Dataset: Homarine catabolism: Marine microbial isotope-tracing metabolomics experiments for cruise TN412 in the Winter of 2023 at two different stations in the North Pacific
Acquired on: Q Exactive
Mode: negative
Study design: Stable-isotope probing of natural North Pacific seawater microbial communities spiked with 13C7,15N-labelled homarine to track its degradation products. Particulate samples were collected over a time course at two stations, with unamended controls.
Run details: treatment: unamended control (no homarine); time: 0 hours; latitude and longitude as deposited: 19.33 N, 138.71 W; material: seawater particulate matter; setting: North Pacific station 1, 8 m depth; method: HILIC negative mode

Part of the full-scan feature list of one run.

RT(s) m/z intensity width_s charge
863 173.083 7.0e4 5 -
863 198.078 5.4e4 7 -
863 119.060 5.1e4 12 -
864 166.054 1.8e5 62 -
864 159.067 1.7e5 6 -
864 138.066 1.2e5 6 -
864 146.035 4.8e4 7 -
867 61.017 7.4e4 3 -
868 108.019 7.5e4 7 -
869 116.927 2.0e5 155 -
870 310.898 6.6e4 47 -
872 100.985 5.4e4 50 -
874 135.944 1.7e5 107 -
874 140.965 1.0e5 62 -
875 311.897 7.2e4 17 -
875 312.398 6.3e4 8 -
875 221.439 4.5e4 26 -
877 253.924 4.5e4 34 -
881 132.056 2.2e5 6 -
881 118.040 1.1e5 20 -
881 171.067 8.1e4 21 -
881 61.036 7.1e4 51 -
882 90.970 4.2e5 62 -
882 107.035 3.1e5 8 -
885 147.067 6.8e4 21 -
885 93.008 6.1e4 20 -
886 131.035 9.9e4 20 -
886 159.067 8.9e4 20 -
886 230.955 5.2e4 72 -
886 138.066 4.8e4 15 -
886 177.078 4.6e4 20 -
889 311.398 7.4e4 25 -
890 137.940 7.2e4 98 -
891 66.008 1.1e5 8 -
891 65.997 7.3e4 20 -
891 108.019 6.0e4 21 -
891 67.029 5.6e4 12 -
891 111.019 5.1e4 20 -
891 116.024 4.9e4 9 -
894 187.958 4.5e4 10 -
895 134.981 2.5e5 19 -
896 121.040 6.3e4 20 -
897 109.040 4.2e5 23 -
897 76.990 4.2e5 7 -
897 81.045 9.9e4 13 -
897 61.004 4.8e4 11 -
898 107.035 4.3e5 5 -
898 145.051 1.6e5 4 -
898 120.056 1.4e5 19 -
898 133.051 1.1e5 4 -
899 93.033 1.6e5 107 -
899 135.944 1.6e5 11 -
902 138.937 5.0e5 5 -
903 61.017 4.5e5 26 -
905 198.919 3.9e5 12 -
905 61.115 2.5e5 11 -
906 81.952 5.6e5 19 -
906 226.991 4.5e5 14 -
908 198.927 4.4e5 10 -
908 152.917 4.1e5 18 -
909 80.964 5.3e5 80 -
915 95.951 3.3e5 8 -
917 174.937 3.5e5 9 -
919 96.984 2.2e5 5 -
920 138.937 5.4e5 23 -
920 96.713 5.3e5 10 -
920 96.978 4.3e5 7 -
925 118.941 3.9e5 33 -
925 74.024 2.6e5 6 -
925 91.021 2.4e5 181 -
925 92.049 1.1e5 15 -
927 534.766 9.7e4 7 -
928 115.075 3.1e5 361 -
928 129.091 1.1e5 7 -
929 61.036 9.7e4 9 -
929 434.815 7.9e4 7 -
929 98.966 5.3e4 6 -
930 96.978 1.7e5 5 -
930 75.008 1.4e5 18 -
930 105.045 9.0e4 14 -
931 434.801 1.8e5 10 -
931 435.801 1.5e5 7 -
931 385.819 6.3e4 8 -
932 326.848 1.6e5 6 -
932 283.265 8.8e4 21 -
933 76.990 3.9e5 26 -
933 325.850 1.5e5 7 -
933 288.849 7.0e4 7 -
935 214.080 1.2e5 43 -
935 276.866 1.2e5 5 -
935 205.159 7.6e4 142 -
935 338.831 5.7e4 9 -
936 336.834 1.5e5 10 -
936 154.965 1.1e5 8 -
936 258.874 5.0e4 19 -
936 378.811 4.9e4 9 -
937 76.969 1.1e5 191 -
937 337.834 6.7e4 12 2
939 96.969 1.1e5 38 -
939 256.877 1.0e5 17 -
